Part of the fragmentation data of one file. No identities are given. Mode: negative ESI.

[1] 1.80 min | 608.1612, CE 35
{"peaks": [[259.0123, 107], [387.0689, 377], [405.0795, 446], [444.0808, 951], [445.0842, 87], [462.0919, 307], [489.1006, 292], [507.1111, 999], [508.1147, 99], [590.1480, 476]]}

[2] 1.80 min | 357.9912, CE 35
{"peaks": [[176.9165, 34], [260.0230, 999], [261.0263, 93]]}

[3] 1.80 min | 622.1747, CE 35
{"peaks": [[225.0513, 168], [266.0667, 70], [289.0561, 52], [357.0935, 999], [358.0971, 90], [390.1039, 40], [401.0833, 813], [402.0865, 73], [579.1674, 39], [603.1650, 38]]}

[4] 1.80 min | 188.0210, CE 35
{"peaks": [[108.0346, 999]]}

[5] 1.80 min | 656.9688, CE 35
{"peaks": [[260.0230, 36], [395.9369, 101], [396.0537, 73], [521.9024, 37], [558.9998, 999], [559.8504, 198], [560.0022, 130], [560.0418, 56]]}

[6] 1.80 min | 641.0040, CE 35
{"peaks": [[260.0228, 53], [395.9370, 196], [457.0313, 70], [521.9025, 208], [543.0347, 999], [543.8847, 533], [544.0381, 169], [553.1867, 64], [596.8859, 72], [623.1924, 125]]}

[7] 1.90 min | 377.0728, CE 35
{"peaks": [[189.0400, 200], [227.0189, 65], [259.0455, 46], [285.0247, 73], [287.0256, 83], [304.8320, 111], [317.0509, 999], [318.0543, 87], [345.0460, 189], [359.0615, 224]]}

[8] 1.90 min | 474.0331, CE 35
{"peaks": [[191.0194, 49], [260.0233, 45], [282.0051, 999], [283.0084, 78], [401.9498, 34], [456.9401, 42]]}

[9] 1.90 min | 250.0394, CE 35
{"peaks": [[116.0171, 119], [120.9961, 51], [128.0349, 235], [178.0176, 999], [179.0213, 44], [205.0591, 36], [232.0282, 49]]}

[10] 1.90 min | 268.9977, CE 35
{"peaks": [[96.9582, 122], [161.0417, 45], [189.0356, 999], [190.0391, 65], [197.0076, 289], [197.0191, 153], [225.9745, 43], [233.9556, 78], [250.8431, 41], [250.9198, 41]]}

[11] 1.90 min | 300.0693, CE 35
{"peaks": [[138.9538, 32], [139.0497, 33], [181.0379, 86], [198.9882, 999], [281.9741, 76]]}

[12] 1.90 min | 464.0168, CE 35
{"peaks": [[330.0307, 382], [332.0461, 112], [358.0271, 126], [360.9472, 114], [376.0362, 235], [393.0023, 176], [417.9287, 141], [417.9824, 108], [420.0259, 999], [421.0002, 113]]}
